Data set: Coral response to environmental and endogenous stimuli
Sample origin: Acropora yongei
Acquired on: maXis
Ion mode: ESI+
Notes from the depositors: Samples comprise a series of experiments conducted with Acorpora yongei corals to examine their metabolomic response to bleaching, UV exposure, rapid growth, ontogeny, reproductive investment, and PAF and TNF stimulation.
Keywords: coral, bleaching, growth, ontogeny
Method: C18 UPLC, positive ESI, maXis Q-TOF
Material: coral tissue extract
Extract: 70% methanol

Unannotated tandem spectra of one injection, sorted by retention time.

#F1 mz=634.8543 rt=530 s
MZ 226.951 | ab 100
MZ 371.230 | ab 23
MZ 498.890 | ab 22
MZ 277.142 | ab 22
MZ 227.954 | ab 19
MZ 191.933 | ab 17
MZ 346.168 | ab 17
MZ 158.969 | ab 17
MZ 362.926 | ab 16
MZ 278.147 | ab 16

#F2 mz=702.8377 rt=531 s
MZ 226.951 | ab 100
MZ 362.921 | ab 45
MZ 499.294 | ab 14
MZ 316.974 | ab 14
MZ 700.276 | ab 13
MZ 450.963 | ab 13
MZ 242.921 | ab 12
MZ 498.905 | ab 12
MZ 294.806 | ab 12
MZ 331.229 | ab 12

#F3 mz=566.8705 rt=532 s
MZ 226.954 | ab 100
MZ 158.964 | ab 76
MZ 294.936 | ab 19
MZ 341.159 | ab 17
MZ 421.227 | ab 17
MZ 300.895 | ab 15
MZ 368.891 | ab 15
MZ 533.273 | ab 15
MZ 466.267 | ab 15
MZ 122.923 | ab 14

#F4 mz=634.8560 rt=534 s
MZ 226.951 | ab 100
MZ 158.962 | ab 48
MZ 559.772 | ab 20
MZ 310.941 | ab 19
MZ 587.854 | ab 18
MZ 430.839 | ab 18
MZ 420.207 | ab 18
MZ 633.265 | ab 17
MZ 160.962 | ab 16
MZ 90.974 | ab 16

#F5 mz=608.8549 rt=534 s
MZ 200.954 | ab 100
MZ 288.880 | ab 22
MZ 472.788 | ab 20
MZ 576.823 | ab 20
MZ 295.158 | ab 19
MZ 249.115 | ab 18
MZ 539.787 | ab 18
MZ 347.908 | ab 17
MZ 226.955 | ab 17
MZ 336.940 | ab 17

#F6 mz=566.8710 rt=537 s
MZ 226.952 | ab 100
MZ 158.964 | ab 71
MZ 227.954 | ab 20
MZ 507.323 | ab 15
MZ 284.966 | ab 13
MZ 461.800 | ab 12
MZ 139.070 | ab 12
MZ 111.078 | ab 12
MZ 327.142 | ab 12
MZ 280.159 | ab 11

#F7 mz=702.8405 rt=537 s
MZ 226.951 | ab 100
MZ 294.939 | ab 27
MZ 362.925 | ab 24
MZ 364.928 | ab 20
MZ 588.327 | ab 18
MZ 235.122 | ab 17
MZ 497.212 | ab 17
MZ 281.914 | ab 17
MZ 124.999 | ab 16
MZ 349.264 | ab 16

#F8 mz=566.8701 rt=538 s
MZ 226.952 | ab 100
MZ 158.963 | ab 19
MZ 565.342 | ab 14
MZ 497.833 | ab 13
MZ 314.842 | ab 13
MZ 217.154 | ab 13
MZ 157.107 | ab 11
MZ 294.878 | ab 11
MZ 262.170 | ab 11
MZ 275.181 | ab 11

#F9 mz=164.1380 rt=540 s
MZ 135.105 | ab 100
MZ 134.097 | ab 51
MZ 149.118 | ab 45
MZ 136.107 | ab 18
MZ 107.079 | ab 14
MZ 147.092 | ab 11
MZ 120.082 | ab 11
MZ 151.133 | ab 10
MZ 162.133 | ab 10
MZ 148.115 | ab 10

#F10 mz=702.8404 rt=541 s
MZ 226.953 | ab 100
MZ 362.925 | ab 34
MZ 294.943 | ab 21
MZ 328.245 | ab 16
MZ 434.864 | ab 15
MZ 456.802 | ab 15
MZ 590.811 | ab 15
MZ 158.960 | ab 14
MZ 371.142 | ab 14
MZ 295.931 | ab 13

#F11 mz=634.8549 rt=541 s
MZ 226.953 | ab 100
MZ 633.150 | ab 93
MZ 158.962 | ab 27
MZ 335.233 | ab 15
MZ 362.927 | ab 15
MZ 195.101 | ab 15
MZ 227.957 | ab 14
MZ 189.069 | ab 13
MZ 513.284 | ab 13
MZ 218.926 | ab 12

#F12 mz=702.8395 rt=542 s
MZ 226.953 | ab 100
MZ 362.930 | ab 26
MZ 158.966 | ab 19
MZ 430.922 | ab 14
MZ 294.945 | ab 12
MZ 431.914 | ab 11
MZ 452.283 | ab 10
MZ 357.163 | ab 10
MZ 363.294 | ab 9
MZ 445.222 | ab 9

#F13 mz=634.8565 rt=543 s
MZ 226.951 | ab 100
MZ 633.152 | ab 53
MZ 362.931 | ab 34
MZ 294.941 | ab 26
MZ 632.480 | ab 25
MZ 430.919 | ab 21
MZ 279.123 | ab 18
MZ 228.953 | ab 16
MZ 227.958 | ab 16
MZ 595.411 | ab 14

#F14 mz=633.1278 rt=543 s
MZ 226.953 | ab 100
MZ 312.846 | ab 16
MZ 329.246 | ab 14
MZ 137.068 | ab 14
MZ 439.224 | ab 13
MZ 353.191 | ab 13
MZ 376.885 | ab 12
MZ 462.263 | ab 12
MZ 309.133 | ab 10
MZ 387.299 | ab 10

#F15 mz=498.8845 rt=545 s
MZ 226.950 | ab 100
MZ 158.965 | ab 34
MZ 362.928 | ab 12
MZ 360.885 | ab 12
MZ 263.131 | ab 11
MZ 227.956 | ab 10
MZ 279.896 | ab 10
MZ 496.828 | ab 10
MZ 268.152 | ab 10
MZ 176.971 | ab 10

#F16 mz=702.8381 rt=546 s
MZ 226.953 | ab 100
MZ 294.939 | ab 20
MZ 394.281 | ab 15
MZ 430.905 | ab 14
MZ 250.193 | ab 13
MZ 487.404 | ab 12
MZ 362.925 | ab 11
MZ 158.961 | ab 10
MZ 429.295 | ab 10
MZ 295.945 | ab 10

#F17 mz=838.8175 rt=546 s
MZ 430.912 | ab 100
MZ 226.950 | ab 46
MZ 362.929 | ab 43
MZ 294.937 | ab 40
MZ 103.077 | ab 27
MZ 327.085 | ab 21
MZ 727.302 | ab 20
MZ 650.854 | ab 20
MZ 309.171 | ab 19
MZ 215.950 | ab 19

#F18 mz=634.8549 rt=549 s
MZ 226.950 | ab 100
MZ 285.225 | ab 28
MZ 158.964 | ab 23
MZ 362.850 | ab 21
MZ 462.904 | ab 20
MZ 294.936 | ab 20
MZ 331.216 | ab 19
MZ 239.186 | ab 18
MZ 299.082 | ab 16
MZ 293.137 | ab 16

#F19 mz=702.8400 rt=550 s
MZ 226.950 | ab 100
MZ 362.330 | ab 53
MZ 360.321 | ab 53
MZ 364.293 | ab 37
MZ 362.925 | ab 34
MZ 294.942 | ab 28
MZ 363.176 | ab 25
MZ 361.326 | ab 25
MZ 339.187 | ab 21
MZ 158.965 | ab 19

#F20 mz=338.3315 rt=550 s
MZ 111.081 | ab 100
MZ 111.115 | ab 92
MZ 114.091 | ab 83
MZ 135.117 | ab 76
MZ 128.107 | ab 67
MZ 97.064 | ab 63
MZ 97.102 | ab 55
MZ 121.101 | ab 55
MZ 107.086 | ab 54
MZ 100.076 | ab 53

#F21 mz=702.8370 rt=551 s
MZ 226.951 | ab 100
MZ 361.324 | ab 34
MZ 430.917 | ab 21
MZ 362.930 | ab 19
MZ 362.333 | ab 18
MZ 360.321 | ab 17
MZ 365.117 | ab 16
MZ 294.938 | ab 16
MZ 227.038 | ab 14
MZ 158.969 | ab 13

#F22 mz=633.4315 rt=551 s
MZ 226.952 | ab 100
MZ 293.137 | ab 16
MZ 158.963 | ab 14
MZ 495.442 | ab 14
MZ 161.134 | ab 13
MZ 633.438 | ab 10
MZ 331.234 | ab 9
MZ 162.145 | ab 9
MZ 481.407 | ab 9
MZ 239.183 | ab 9

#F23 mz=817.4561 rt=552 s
MZ 226.964 | ab 100
MZ 338.967 | ab 90
MZ 200.955 | ab 89
MZ 685.045 | ab 87
MZ 393.300 | ab 86
MZ 543.295 | ab 80
MZ 620.241 | ab 80
MZ 361.332 | ab 73
MZ 403.367 | ab 73
MZ 289.069 | ab 70

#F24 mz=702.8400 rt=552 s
MZ 226.953 | ab 100
MZ 362.924 | ab 38
MZ 361.318 | ab 30
MZ 294.942 | ab 24
MZ 331.201 | ab 19
MZ 364.140 | ab 19
MZ 265.969 | ab 19
MZ 527.781 | ab 18
MZ 150.127 | ab 17
MZ 660.281 | ab 17

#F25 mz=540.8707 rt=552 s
MZ 200.953 | ab 100
MZ 158.966 | ab 25
MZ 103.014 | ab 22
MZ 201.956 | ab 17
MZ 448.844 | ab 16
MZ 336.930 | ab 16
MZ 123.942 | ab 15
MZ 498.126 | ab 15
MZ 319.239 | ab 14
MZ 411.251 | ab 14

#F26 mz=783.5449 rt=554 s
MZ 393.298 | ab 100
MZ 413.267 | ab 76
MZ 394.301 | ab 30
MZ 414.267 | ab 21
MZ 395.312 | ab 10
MZ 415.277 | ab 7
MZ 226.951 | ab 5
MZ 712.915 | ab 3
MZ 379.912 | ab 3
MZ 394.167 | ab 3

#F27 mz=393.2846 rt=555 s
MZ 149.026 | ab 100
MZ 151.028 | ab 15
MZ 391.211 | ab 15
MZ 282.175 | ab 12
MZ 167.032 | ab 12
MZ 223.092 | ab 11
MZ 281.175 | ab 11
MZ 186.995 | ab 10
MZ 123.945 | ab 10
MZ 184.886 | ab 9

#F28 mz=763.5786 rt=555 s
MZ 393.297 | ab 100
MZ 200.953 | ab 24
MZ 394.303 | ab 16
MZ 488.878 | ab 6
MZ 735.845 | ab 6
MZ 184.078 | ab 6
MZ 429.259 | ab 6
MZ 352.907 | ab 6
MZ 556.883 | ab 6
MZ 362.933 | ab 6

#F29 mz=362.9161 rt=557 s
MZ 158.965 | ab 100
MZ 226.952 | ab 68
MZ 90.979 | ab 51
MZ 151.040 | ab 38
MZ 223.128 | ab 34
MZ 249.071 | ab 34
MZ 230.069 | ab 34
MZ 250.178 | ab 32
MZ 279.117 | ab 29
MZ 361.165 | ab 29

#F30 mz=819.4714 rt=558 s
MZ 429.246 | ab 100
MZ 504.851 | ab 100
MZ 498.397 | ab 94
MZ 616.816 | ab 92
MZ 226.962 | ab 86
MZ 261.181 | ab 85
MZ 543.305 | ab 82
MZ 617.810 | ab 82
MZ 744.768 | ab 82
MZ 266.148 | ab 80

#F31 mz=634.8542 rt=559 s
MZ 226.951 | ab 100
MZ 257.227 | ab 14
MZ 593.717 | ab 13
MZ 158.963 | ab 12
MZ 271.240 | ab 11
MZ 135.090 | ab 11
MZ 539.371 | ab 11
MZ 227.953 | ab 10
MZ 147.119 | ab 10
MZ 429.308 | ab 9

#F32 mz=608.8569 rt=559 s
MZ 200.953 | ab 100
MZ 310.923 | ab 28
MZ 336.933 | ab 16
MZ 411.881 | ab 15
MZ 123.044 | ab 14
MZ 257.195 | ab 13
MZ 158.963 | ab 13
MZ 309.098 | ab 12
MZ 478.295 | ab 12
MZ 534.197 | ab 12

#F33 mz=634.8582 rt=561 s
MZ 226.951 | ab 100
MZ 362.925 | ab 40
MZ 158.965 | ab 30
MZ 159.966 | ab 13
MZ 175.156 | ab 13
MZ 197.135 | ab 13
MZ 631.333 | ab 12
MZ 179.071 | ab 12
MZ 354.284 | ab 12
MZ 263.179 | ab 11

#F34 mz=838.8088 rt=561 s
MZ 226.951 | ab 100
MZ 362.925 | ab 76
MZ 430.913 | ab 51
MZ 158.963 | ab 39
MZ 566.877 | ab 30
MZ 498.907 | ab 24
MZ 820.643 | ab 21
MZ 634.896 | ab 21
MZ 200.954 | ab 18
MZ 216.921 | ab 18

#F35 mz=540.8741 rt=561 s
MZ 200.952 | ab 100
MZ 158.963 | ab 25
MZ 226.953 | ab 19
MZ 336.924 | ab 19
MZ 353.194 | ab 15
MZ 242.943 | ab 14
MZ 247.127 | ab 14
MZ 312.881 | ab 14
MZ 293.174 | ab 14
MZ 201.956 | ab 14

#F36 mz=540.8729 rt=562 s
MZ 200.951 | ab 100
MZ 270.978 | ab 16
MZ 539.344 | ab 16
MZ 123.115 | ab 15
MZ 335.240 | ab 14
MZ 538.589 | ab 14
MZ 137.096 | ab 14
MZ 257.093 | ab 12
MZ 437.294 | ab 11
MZ 291.154 | ab 11

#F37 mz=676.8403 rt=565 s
MZ 200.955 | ab 100
MZ 226.957 | ab 33
MZ 336.930 | ab 24
MZ 158.963 | ab 19
MZ 337.859 | ab 18
MZ 129.995 | ab 18
MZ 514.503 | ab 17
MZ 243.941 | ab 16
MZ 404.900 | ab 16
MZ 265.958 | ab 15

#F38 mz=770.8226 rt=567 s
MZ 226.953 | ab 100
MZ 362.927 | ab 75
MZ 270.978 | ab 25
MZ 498.903 | ab 22
MZ 227.941 | ab 21
MZ 499.819 | ab 21
MZ 284.909 | ab 20
MZ 397.251 | ab 20
MZ 294.942 | ab 19
MZ 158.966 | ab 18

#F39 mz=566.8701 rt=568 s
MZ 226.951 | ab 100
MZ 158.963 | ab 34
MZ 227.958 | ab 15
MZ 165.132 | ab 9
MZ 565.343 | ab 8
MZ 311.292 | ab 8
MZ 184.886 | ab 8
MZ 460.838 | ab 8
MZ 235.131 | ab 7
MZ 344.863 | ab 7

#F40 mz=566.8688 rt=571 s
MZ 226.952 | ab 100
MZ 158.965 | ab 45
MZ 227.957 | ab 14
MZ 261.039 | ab 13
MZ 520.391 | ab 10
MZ 301.216 | ab 10
MZ 234.899 | ab 10
MZ 127.077 | ab 9
MZ 294.935 | ab 9
MZ 228.956 | ab 9

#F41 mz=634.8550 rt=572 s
MZ 226.953 | ab 100
MZ 158.966 | ab 28
MZ 362.933 | ab 17
MZ 152.042 | ab 11
MZ 296.874 | ab 11
MZ 227.958 | ab 10
MZ 200.965 | ab 9
MZ 473.112 | ab 8
MZ 362.846 | ab 8
MZ 507.322 | ab 8

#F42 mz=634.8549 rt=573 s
MZ 226.952 | ab 100
MZ 158.964 | ab 25
MZ 276.133 | ab 10
MZ 233.924 | ab 9
MZ 294.940 | ab 8
MZ 352.189 | ab 8
MZ 362.933 | ab 8
MZ 497.327 | ab 8
MZ 134.100 | ab 8
MZ 200.955 | ab 8

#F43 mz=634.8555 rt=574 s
MZ 226.953 | ab 100
MZ 158.965 | ab 11
MZ 362.927 | ab 10
MZ 362.853 | ab 10
MZ 633.075 | ab 8
MZ 430.923 | ab 8
MZ 280.899 | ab 7
MZ 100.058 | ab 7
MZ 295.935 | ab 7
MZ 393.302 | ab 6

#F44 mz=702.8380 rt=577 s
MZ 226.951 | ab 100
MZ 294.939 | ab 37
MZ 362.926 | ab 27
MZ 430.923 | ab 14
MZ 242.929 | ab 12
MZ 503.184 | ab 11
MZ 365.135 | ab 10
MZ 433.802 | ab 10
MZ 592.350 | ab 9
MZ 228.959 | ab 9

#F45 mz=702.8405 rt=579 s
MZ 226.952 | ab 100
MZ 362.927 | ab 30
MZ 430.919 | ab 15
MZ 294.938 | ab 15
MZ 227.955 | ab 10
MZ 437.186 | ab 7
MZ 228.959 | ab 6
MZ 446.897 | ab 6
MZ 430.991 | ab 6
MZ 566.892 | ab 6

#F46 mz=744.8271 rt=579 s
MZ 200.952 | ab 100
MZ 336.927 | ab 48
MZ 226.953 | ab 22
MZ 472.902 | ab 17
MZ 338.989 | ab 15
MZ 405.936 | ab 14
MZ 362.926 | ab 14
MZ 497.153 | ab 13
MZ 404.982 | ab 13
MZ 402.851 | ab 12

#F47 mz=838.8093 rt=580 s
MZ 430.915 | ab 100
MZ 226.954 | ab 81
MZ 362.929 | ab 74
MZ 294.937 | ab 50
MZ 158.965 | ab 24
MZ 498.902 | ab 23
MZ 566.890 | ab 20
MZ 227.960 | ab 14
MZ 687.761 | ab 13
MZ 757.262 | ab 13

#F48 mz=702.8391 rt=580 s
MZ 226.952 | ab 100
MZ 362.924 | ab 32
MZ 430.848 | ab 23
MZ 294.939 | ab 19
MZ 430.918 | ab 16
MZ 642.750 | ab 12
MZ 368.887 | ab 12
MZ 439.140 | ab 12
MZ 244.982 | ab 12
MZ 267.136 | ab 12

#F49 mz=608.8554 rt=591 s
MZ 200.953 | ab 100
MZ 226.956 | ab 25
MZ 336.924 | ab 19
MZ 606.396 | ab 17
MZ 158.960 | ab 13
MZ 251.126 | ab 12
MZ 265.965 | ab 11
MZ 379.907 | ab 11
MZ 340.324 | ab 11
MZ 507.138 | ab 10

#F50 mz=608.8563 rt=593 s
MZ 200.952 | ab 100
MZ 226.951 | ab 28
MZ 158.964 | ab 20
MZ 201.954 | ab 16
MZ 576.393 | ab 12
MZ 129.990 | ab 11
MZ 336.933 | ab 11
MZ 476.343 | ab 10
MZ 184.978 | ab 8
MZ 192.933 | ab 8

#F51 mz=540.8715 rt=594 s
MZ 200.953 | ab 100
MZ 158.966 | ab 18
MZ 498.278 | ab 18
MZ 226.954 | ab 17
MZ 145.964 | ab 16
MZ 208.943 | ab 14
MZ 538.831 | ab 14
MZ 265.970 | ab 14
MZ 510.295 | ab 13
MZ 336.923 | ab 13

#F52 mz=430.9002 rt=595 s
MZ 158.965 | ab 100
MZ 429.316 | ab 26
MZ 226.950 | ab 24
MZ 176.979 | ab 11
MZ 311.292 | ab 11
MZ 366.194 | ab 11
MZ 385.221 | ab 11
MZ 91.980 | ab 10
MZ 159.971 | ab 10
MZ 344.191 | ab 10

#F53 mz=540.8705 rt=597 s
MZ 200.952 | ab 100
MZ 226.955 | ab 17
MZ 367.119 | ab 12
MZ 158.961 | ab 12
MZ 238.915 | ab 12
MZ 135.006 | ab 11
MZ 343.991 | ab 10
MZ 203.063 | ab 10
MZ 117.048 | ab 10
MZ 265.964 | ab 10

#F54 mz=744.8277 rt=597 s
MZ 200.953 | ab 100
MZ 336.928 | ab 84
MZ 158.963 | ab 36
MZ 404.916 | ab 34
MZ 226.953 | ab 31
MZ 338.967 | ab 26
MZ 447.903 | ab 25
MZ 362.931 | ab 25
MZ 175.955 | ab 21
MZ 498.894 | ab 21

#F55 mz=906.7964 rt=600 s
MZ 226.949 | ab 100
MZ 430.917 | ab 91
MZ 362.928 | ab 58
MZ 498.904 | ab 38
MZ 158.964 | ab 32
MZ 447.907 | ab 25
MZ 702.854 | ab 24
MZ 175.953 | ab 20
MZ 634.876 | ab 20
MZ 566.881 | ab 19

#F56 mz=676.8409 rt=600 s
MZ 226.954 | ab 100
MZ 336.930 | ab 87
MZ 200.952 | ab 63
MZ 268.944 | ab 26
MZ 159.968 | ab 21
MZ 319.227 | ab 21
MZ 472.900 | ab 21
MZ 201.951 | ab 20
MZ 362.943 | ab 20
MZ 363.935 | ab 19

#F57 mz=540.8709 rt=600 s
MZ 200.952 | ab 100
MZ 226.948 | ab 24
MZ 159.973 | ab 13
MZ 160.944 | ab 13
MZ 222.955 | ab 13
MZ 135.006 | ab 13
MZ 471.335 | ab 12
MZ 250.911 | ab 12
MZ 158.967 | ab 12
MZ 379.919 | ab 12

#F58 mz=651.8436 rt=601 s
MZ 226.953 | ab 100
MZ 243.944 | ab 36
MZ 216.934 | ab 26
MZ 649.445 | ab 25
MZ 232.102 | ab 23
MZ 394.317 | ab 21
MZ 227.954 | ab 19
MZ 158.964 | ab 18
MZ 108.953 | ab 18
MZ 648.536 | ab 17

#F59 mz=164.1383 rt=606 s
MZ 135.104 | ab 100
MZ 134.097 | ab 64
MZ 148.113 | ab 25
MZ 120.083 | ab 22
MZ 149.119 | ab 19
MZ 150.121 | ab 11
MZ 121.088 | ab 11
MZ 148.146 | ab 8
MZ 115.057 | ab 8
MZ 135.129 | ab 8

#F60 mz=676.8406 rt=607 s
MZ 336.925 | ab 100
MZ 404.917 | ab 72
MZ 472.896 | ab 51
MZ 200.952 | ab 46
MZ 226.951 | ab 38
MZ 401.936 | ab 26
MZ 474.945 | ab 19
MZ 235.171 | ab 17
MZ 243.937 | ab 16
MZ 294.934 | ab 15

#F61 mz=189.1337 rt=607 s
MZ 134.096 | ab 100
MZ 149.120 | ab 44
MZ 135.103 | ab 26
MZ 159.094 | ab 18
MZ 173.100 | ab 16
MZ 172.116 | ab 15
MZ 107.075 | ab 14
MZ 106.064 | ab 13
MZ 175.117 | ab 12
MZ 174.118 | ab 11

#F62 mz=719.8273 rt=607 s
MZ 226.951 | ab 100
MZ 243.941 | ab 25
MZ 310.927 | ab 24
MZ 163.077 | ab 16
MZ 311.929 | ab 16
MZ 540.892 | ab 15
MZ 175.950 | ab 15
MZ 200.953 | ab 14
MZ 534.427 | ab 14
MZ 123.038 | ab 14

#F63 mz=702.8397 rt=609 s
MZ 226.952 | ab 100
MZ 362.927 | ab 28
MZ 294.936 | ab 16
MZ 158.964 | ab 15
MZ 265.966 | ab 10
MZ 430.913 | ab 9
MZ 227.956 | ab 7
MZ 260.924 | ab 7
MZ 276.944 | ab 7
MZ 226.826 | ab 7

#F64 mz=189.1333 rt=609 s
MZ 134.096 | ab 100
MZ 149.123 | ab 50
MZ 150.123 | ab 35
MZ 117.044 | ab 21
MZ 174.120 | ab 20
MZ 160.111 | ab 18
MZ 173.111 | ab 17
MZ 117.059 | ab 16
MZ 135.101 | ab 16
MZ 175.093 | ab 15

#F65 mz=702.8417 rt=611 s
MZ 226.952 | ab 100
MZ 362.928 | ab 25
MZ 294.941 | ab 17
MZ 216.925 | ab 9
MZ 430.912 | ab 8
MZ 436.866 | ab 8
MZ 158.964 | ab 7
MZ 515.454 | ab 7
MZ 258.922 | ab 6
MZ 396.937 | ab 6

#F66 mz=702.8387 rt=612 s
MZ 226.952 | ab 100
MZ 362.924 | ab 35
MZ 294.940 | ab 15
MZ 158.965 | ab 13
MZ 430.912 | ab 11
MZ 498.891 | ab 7
MZ 190.934 | ab 7
MZ 227.955 | ab 7
MZ 309.199 | ab 7
MZ 270.985 | ab 6

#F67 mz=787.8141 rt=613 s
MZ 226.955 | ab 100
MZ 243.941 | ab 39
MZ 362.921 | ab 37
MZ 200.952 | ab 30
MZ 158.965 | ab 26
MZ 265.964 | ab 22
MZ 378.922 | ab 22
MZ 380.843 | ab 20
MZ 472.934 | ab 16
MZ 228.957 | ab 16

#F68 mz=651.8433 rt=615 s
MZ 226.951 | ab 100
MZ 243.940 | ab 24
MZ 200.956 | ab 20
MZ 242.925 | ab 20
MZ 310.934 | ab 16
MZ 398.290 | ab 16
MZ 417.355 | ab 14
MZ 209.121 | ab 14
MZ 620.895 | ab 14
MZ 175.947 | ab 13

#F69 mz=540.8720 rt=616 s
MZ 200.954 | ab 100
MZ 135.004 | ab 30
MZ 226.955 | ab 24
MZ 158.964 | ab 21
MZ 475.214 | ab 18
MZ 539.338 | ab 18
MZ 282.291 | ab 16
MZ 253.877 | ab 15
MZ 244.970 | ab 14
MZ 392.048 | ab 14

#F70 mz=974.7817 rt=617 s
MZ 430.912 | ab 100
MZ 226.952 | ab 59
MZ 498.900 | ab 35
MZ 634.891 | ab 35
MZ 566.886 | ab 33
MZ 362.932 | ab 24
MZ 771.854 | ab 23
MZ 702.858 | ab 20
MZ 469.957 | ab 19
MZ 200.954 | ab 18

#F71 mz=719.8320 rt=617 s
MZ 226.952 | ab 100
MZ 243.943 | ab 79
MZ 158.972 | ab 47
MZ 310.925 | ab 34
MZ 378.916 | ab 32
MZ 589.882 | ab 24
MZ 227.958 | ab 22
MZ 242.924 | ab 21
MZ 200.953 | ab 20
MZ 332.923 | ab 20

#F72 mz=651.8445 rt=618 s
MZ 226.953 | ab 100
MZ 243.943 | ab 47
MZ 200.955 | ab 28
MZ 158.964 | ab 26
MZ 135.001 | ab 14
MZ 556.856 | ab 11
MZ 273.112 | ab 11
MZ 256.988 | ab 11
MZ 337.185 | ab 11
MZ 221.125 | ab 10

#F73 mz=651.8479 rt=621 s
MZ 226.952 | ab 100
MZ 243.939 | ab 47
MZ 244.976 | ab 19
MZ 158.963 | ab 16
MZ 616.420 | ab 15
MZ 581.439 | ab 15
MZ 312.888 | ab 14
MZ 607.308 | ab 14
MZ 326.904 | ab 14
MZ 516.431 | ab 14

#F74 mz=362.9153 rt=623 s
MZ 158.967 | ab 100
MZ 240.055 | ab 44
MZ 148.117 | ab 35
MZ 226.952 | ab 33
MZ 307.162 | ab 30
MZ 304.233 | ab 25
MZ 343.169 | ab 25
MZ 231.072 | ab 23
MZ 235.134 | ab 23
MZ 90.981 | ab 22

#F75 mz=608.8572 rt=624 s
MZ 200.952 | ab 100
MZ 226.952 | ab 47
MZ 336.925 | ab 27
MZ 134.999 | ab 24
MZ 158.962 | ab 20
MZ 378.916 | ab 17
MZ 404.913 | ab 14
MZ 362.927 | ab 13
MZ 271.982 | ab 12
MZ 129.985 | ab 12

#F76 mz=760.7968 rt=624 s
MZ 226.953 | ab 100
MZ 158.962 | ab 33
MZ 420.896 | ab 29
MZ 352.897 | ab 27
MZ 200.959 | ab 25
MZ 362.931 | ab 25
MZ 216.921 | ab 22
MZ 326.919 | ab 22
MZ 420.868 | ab 22
MZ 348.974 | ab 20

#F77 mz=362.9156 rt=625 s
MZ 158.965 | ab 100
MZ 226.953 | ab 72
MZ 90.975 | ab 42
MZ 250.171 | ab 33
MZ 230.062 | ab 27
MZ 242.048 | ab 22
MZ 305.216 | ab 20
MZ 323.130 | ab 19
MZ 241.092 | ab 19
MZ 361.214 | ab 15

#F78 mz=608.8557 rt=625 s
MZ 200.953 | ab 100
MZ 226.953 | ab 31
MZ 336.929 | ab 28
MZ 129.988 | ab 25
MZ 198.978 | ab 15
MZ 200.993 | ab 15
MZ 197.975 | ab 14
MZ 217.078 | ab 14
MZ 336.835 | ab 14
MZ 404.911 | ab 14

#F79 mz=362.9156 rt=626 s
MZ 158.966 | ab 100
MZ 159.966 | ab 33
MZ 90.974 | ab 22
MZ 232.095 | ab 22
MZ 361.228 | ab 19
MZ 230.063 | ab 17
MZ 231.078 | ab 16
MZ 305.177 | ab 14
MZ 226.949 | ab 13
MZ 346.224 | ab 12

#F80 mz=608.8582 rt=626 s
MZ 200.954 | ab 100
MZ 226.952 | ab 33
MZ 158.962 | ab 15
MZ 270.980 | ab 15
MZ 412.851 | ab 10
MZ 298.920 | ab 10
MZ 335.244 | ab 10
MZ 336.936 | ab 10
MZ 133.087 | ab 9
MZ 272.090 | ab 8

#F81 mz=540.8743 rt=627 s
MZ 200.952 | ab 100
MZ 129.985 | ab 34
MZ 226.953 | ab 19
MZ 158.963 | ab 10
MZ 219.135 | ab 10
MZ 227.955 | ab 10
MZ 135.003 | ab 10
MZ 252.873 | ab 9
MZ 132.986 | ab 9
MZ 137.056 | ab 8

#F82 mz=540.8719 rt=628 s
MZ 200.953 | ab 100
MZ 158.966 | ab 15
MZ 132.986 | ab 9
MZ 109.022 | ab 8
MZ 275.218 | ab 8
MZ 498.286 | ab 8
MZ 322.862 | ab 8
MZ 135.001 | ab 7
MZ 351.182 | ab 7
MZ 539.278 | ab 7

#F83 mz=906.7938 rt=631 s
MZ 430.914 | ab 100
MZ 362.927 | ab 69
MZ 226.953 | ab 66
MZ 498.900 | ab 37
MZ 566.899 | ab 34
MZ 294.937 | ab 24
MZ 499.903 | ab 24
MZ 702.874 | ab 16
MZ 431.920 | ab 15
MZ 472.922 | ab 15

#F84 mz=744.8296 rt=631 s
MZ 200.953 | ab 100
MZ 336.923 | ab 71
MZ 226.950 | ab 27
MZ 362.930 | ab 24
MZ 270.975 | ab 21
MZ 158.963 | ab 20
MZ 404.911 | ab 16
MZ 197.983 | ab 16
MZ 457.853 | ab 16
MZ 474.967 | ab 15

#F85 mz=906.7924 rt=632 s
MZ 430.914 | ab 100
MZ 294.942 | ab 57
MZ 226.951 | ab 56
MZ 634.879 | ab 51
MZ 702.871 | ab 44
MZ 770.845 | ab 41
MZ 566.888 | ab 25
MZ 362.924 | ab 20
MZ 232.903 | ab 19
MZ 839.787 | ab 18

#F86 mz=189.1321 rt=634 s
MZ 134.097 | ab 100
MZ 149.120 | ab 83
MZ 145.088 | ab 31
MZ 150.122 | ab 28
MZ 173.106 | ab 24
MZ 174.112 | ab 20
MZ 163.112 | ab 18
MZ 105.073 | ab 18
MZ 148.111 | ab 17
MZ 135.098 | ab 16

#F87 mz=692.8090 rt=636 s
MZ 226.951 | ab 100
MZ 294.934 | ab 32
MZ 336.923 | ab 26
MZ 200.952 | ab 23
MZ 352.901 | ab 23
MZ 420.872 | ab 23
MZ 218.922 | ab 21
MZ 270.975 | ab 19
MZ 284.907 | ab 19
MZ 129.988 | ab 18

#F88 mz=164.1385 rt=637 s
MZ 135.104 | ab 100
MZ 134.097 | ab 72
MZ 149.121 | ab 30
MZ 120.081 | ab 21
MZ 121.088 | ab 19
MZ 136.107 | ab 15
MZ 148.111 | ab 12
MZ 148.092 | ab 8
MZ 148.141 | ab 7
MZ 107.081 | ab 7

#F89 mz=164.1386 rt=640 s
MZ 135.104 | ab 100
MZ 134.097 | ab 63
MZ 149.119 | ab 38
MZ 148.110 | ab 26
MZ 136.107 | ab 23
MZ 121.085 | ab 13
MZ 120.080 | ab 11
MZ 146.098 | ab 10
MZ 106.066 | ab 9
MZ 123.108 | ab 8

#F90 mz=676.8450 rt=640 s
MZ 200.952 | ab 100
MZ 336.930 | ab 59
MZ 226.952 | ab 51
MZ 158.964 | ab 31
MZ 270.976 | ab 22
MZ 265.966 | ab 21
MZ 404.914 | ab 20
MZ 266.966 | ab 18
MZ 515.865 | ab 17
MZ 378.961 | ab 16

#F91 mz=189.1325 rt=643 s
MZ 134.098 | ab 100
MZ 149.121 | ab 77
MZ 173.105 | ab 32
MZ 132.083 | ab 24
MZ 146.098 | ab 18
MZ 150.121 | ab 17
MZ 130.064 | ab 16
MZ 174.134 | ab 15
MZ 119.070 | ab 15
MZ 159.096 | ab 15

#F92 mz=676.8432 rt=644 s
MZ 200.953 | ab 100
MZ 226.955 | ab 69
MZ 336.927 | ab 67
MZ 404.915 | ab 35
MZ 583.878 | ab 29
MZ 134.999 | ab 27
MZ 362.932 | ab 23
MZ 270.985 | ab 20
MZ 265.967 | ab 20
MZ 310.915 | ab 16

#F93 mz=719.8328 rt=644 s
MZ 226.955 | ab 100
MZ 362.927 | ab 39
MZ 380.951 | ab 33
MZ 378.910 | ab 31
MZ 244.983 | ab 29
MZ 181.105 | ab 25
MZ 311.930 | ab 24
MZ 294.945 | ab 23
MZ 363.261 | ab 23
MZ 379.909 | ab 22

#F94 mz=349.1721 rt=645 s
MZ 239.093 | ab 100
MZ 232.064 | ab 87
MZ 203.072 | ab 76
MZ 333.176 | ab 76
MZ 261.103 | ab 72
MZ 212.974 | ab 65
MZ 237.045 | ab 62
MZ 321.036 | ab 59
MZ 217.054 | ab 57
MZ 230.065 | ab 57

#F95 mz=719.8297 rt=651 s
MZ 226.951 | ab 100
MZ 362.927 | ab 32
MZ 379.923 | ab 30
MZ 378.911 | ab 29
MZ 216.925 | ab 24
MZ 137.105 | ab 24
MZ 242.924 | ab 24
MZ 446.910 | ab 20
MZ 431.922 | ab 19
MZ 125.108 | ab 18

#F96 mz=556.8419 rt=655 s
MZ 226.952 | ab 100
MZ 218.922 | ab 46
MZ 158.965 | ab 39
MZ 200.955 | ab 34
MZ 135.009 | ab 24
MZ 269.067 | ab 22
MZ 299.205 | ab 20
MZ 195.058 | ab 20
MZ 489.219 | ab 20
MZ 554.364 | ab 19

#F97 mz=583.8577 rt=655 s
MZ 226.953 | ab 100
MZ 158.965 | ab 27
MZ 243.944 | ab 27
MZ 128.962 | ab 18
MZ 398.861 | ab 15
MZ 174.940 | ab 15
MZ 311.937 | ab 14
MZ 521.307 | ab 14
MZ 581.481 | ab 14
MZ 123.044 | ab 14

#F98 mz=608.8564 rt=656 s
MZ 336.929 | ab 100
MZ 200.953 | ab 68
MZ 404.913 | ab 31
MZ 226.946 | ab 27
MZ 294.933 | ab 22
MZ 472.906 | ab 20
MZ 540.299 | ab 17
MZ 270.980 | ab 17
MZ 564.116 | ab 17
MZ 265.965 | ab 15

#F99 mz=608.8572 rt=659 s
MZ 200.953 | ab 100
MZ 336.928 | ab 67
MZ 270.977 | ab 41
MZ 226.951 | ab 32
MZ 404.919 | ab 28
MZ 337.929 | ab 26
MZ 135.005 | ab 26
MZ 394.914 | ab 20
MZ 158.967 | ab 19
MZ 338.962 | ab 16

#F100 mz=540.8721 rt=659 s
MZ 200.953 | ab 100
MZ 135.003 | ab 32
MZ 207.934 | ab 17
MZ 201.953 | ab 15
MZ 203.107 | ab 15
MZ 476.869 | ab 14
MZ 150.124 | ab 13
MZ 240.984 | ab 13
MZ 253.136 | ab 13
MZ 409.171 | ab 12

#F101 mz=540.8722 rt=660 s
MZ 200.952 | ab 100
MZ 135.003 | ab 29
MZ 158.963 | ab 20
MZ 270.983 | ab 17
MZ 265.966 | ab 13
MZ 395.040 | ab 13
MZ 366.901 | ab 12
MZ 230.930 | ab 12
MZ 538.400 | ab 11
MZ 226.954 | ab 11

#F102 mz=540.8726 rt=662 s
MZ 200.953 | ab 100
MZ 226.952 | ab 28
MZ 158.966 | ab 20
MZ 130.993 | ab 15
MZ 132.984 | ab 13
MZ 372.147 | ab 13
MZ 184.894 | ab 13
MZ 426.866 | ab 13
MZ 495.318 | ab 13
MZ 310.923 | ab 12

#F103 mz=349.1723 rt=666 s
MZ 135.101 | ab 100
MZ 247.124 | ab 96
MZ 226.044 | ab 91
MZ 199.124 | ab 87
MZ 213.009 | ab 84
MZ 243.831 | ab 46
MZ 331.222 | ab 45

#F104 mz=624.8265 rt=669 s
MZ 216.922 | ab 100
MZ 226.954 | ab 89
MZ 158.969 | ab 39
MZ 200.954 | ab 29
MZ 264.132 | ab 22
MZ 174.951 | ab 22
MZ 286.908 | ab 20
MZ 123.042 | ab 18
MZ 622.427 | ab 18
MZ 218.917 | ab 18

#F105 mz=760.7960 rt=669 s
MZ 226.952 | ab 100
MZ 352.894 | ab 53
MZ 362.919 | ab 45
MZ 158.969 | ab 37
MZ 200.953 | ab 35
MZ 284.909 | ab 33
MZ 354.892 | ab 31
MZ 430.916 | ab 30
MZ 216.921 | ab 30
MZ 420.881 | ab 26

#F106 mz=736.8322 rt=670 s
MZ 226.949 | ab 100
MZ 200.956 | ab 25
MZ 362.923 | ab 21
MZ 447.895 | ab 20
MZ 464.923 | ab 18
MZ 639.852 | ab 18
MZ 465.216 | ab 17
MZ 507.362 | ab 16
MZ 578.391 | ab 16
MZ 430.916 | ab 16

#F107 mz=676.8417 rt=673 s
MZ 336.927 | ab 100
MZ 265.966 | ab 54
MZ 404.913 | ab 41
MZ 200.956 | ab 41
MZ 226.954 | ab 38
MZ 294.941 | ab 37
MZ 472.903 | ab 29
MZ 308.011 | ab 18
MZ 227.963 | ab 18
MZ 157.119 | ab 16

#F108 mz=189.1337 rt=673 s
MZ 134.097 | ab 100
MZ 149.121 | ab 24
MZ 173.110 | ab 19
MZ 174.131 | ab 18
MZ 150.122 | ab 17
MZ 146.097 | ab 10
MZ 160.113 | ab 9
MZ 187.125 | ab 9
MZ 148.107 | ab 8
MZ 135.101 | ab 8

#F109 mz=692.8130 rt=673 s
MZ 226.953 | ab 100
MZ 216.920 | ab 28
MZ 200.953 | ab 23
MZ 284.910 | ab 22
MZ 158.963 | ab 22
MZ 352.900 | ab 17
MZ 294.939 | ab 16
MZ 365.901 | ab 16
MZ 354.899 | ab 15
MZ 285.935 | ab 13

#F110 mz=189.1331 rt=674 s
MZ 134.097 | ab 100
MZ 149.120 | ab 79
MZ 135.104 | ab 33
MZ 159.106 | ab 18
MZ 187.123 | ab 17
MZ 119.971 | ab 16
MZ 173.113 | ab 16
MZ 116.060 | ab 15
MZ 146.096 | ab 14
MZ 150.127 | ab 14

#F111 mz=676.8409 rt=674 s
MZ 200.955 | ab 100
MZ 226.953 | ab 86
MZ 336.928 | ab 82
MZ 616.550 | ab 28
MZ 201.960 | ab 26
MZ 404.917 | ab 25
MZ 158.963 | ab 23
MZ 337.929 | ab 23
MZ 320.856 | ab 23
MZ 268.937 | ab 18

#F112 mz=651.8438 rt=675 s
MZ 226.954 | ab 100
MZ 243.946 | ab 28
MZ 265.959 | ab 23
MZ 336.926 | ab 21
MZ 107.967 | ab 19
MZ 430.913 | ab 19
MZ 648.552 | ab 19
MZ 200.974 | ab 18
MZ 404.908 | ab 18
MZ 175.953 | ab 18

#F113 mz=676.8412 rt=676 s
MZ 336.927 | ab 100
MZ 404.917 | ab 70
MZ 226.955 | ab 55
MZ 200.954 | ab 39
MZ 265.963 | ab 34
MZ 472.902 | ab 31
MZ 337.927 | ab 28
MZ 469.921 | ab 23
MZ 584.891 | ab 19
MZ 401.931 | ab 19

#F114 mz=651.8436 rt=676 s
MZ 226.953 | ab 100
MZ 243.944 | ab 40
MZ 158.964 | ab 24
MZ 472.915 | ab 18
MZ 155.108 | ab 17
MZ 309.989 | ab 16
MZ 469.941 | ab 16
MZ 153.990 | ab 16
MZ 242.930 | ab 16
MZ 244.983 | ab 16

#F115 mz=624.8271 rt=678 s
MZ 226.953 | ab 100
MZ 216.925 | ab 68
MZ 200.955 | ab 22
MZ 209.075 | ab 16
MZ 158.966 | ab 13
MZ 101.060 | ab 13
MZ 237.904 | ab 13
MZ 404.920 | ab 12
MZ 472.892 | ab 12
MZ 265.962 | ab 12

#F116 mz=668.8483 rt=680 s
MZ 226.952 | ab 100
MZ 362.930 | ab 52
MZ 430.919 | ab 44
MZ 158.965 | ab 34
MZ 502.890 | ab 23
MZ 498.913 | ab 20
MZ 566.891 | ab 20
MZ 227.958 | ab 19
MZ 404.917 | ab 19
MZ 653.589 | ab 19

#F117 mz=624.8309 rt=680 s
MZ 226.951 | ab 100
MZ 352.894 | ab 32
MZ 216.926 | ab 29
MZ 422.881 | ab 25
MZ 354.885 | ab 25
MZ 336.929 | ab 24
MZ 362.924 | ab 24
MZ 308.885 | ab 20
MZ 420.891 | ab 18
MZ 488.880 | ab 18

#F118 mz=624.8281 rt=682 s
MZ 226.951 | ab 100
MZ 420.885 | ab 53
MZ 216.922 | ab 52
MZ 353.921 | ab 30
MZ 352.895 | ab 26
MZ 158.961 | ab 19
MZ 430.912 | ab 19
MZ 362.922 | ab 18
MZ 200.962 | ab 18
MZ 422.200 | ab 18
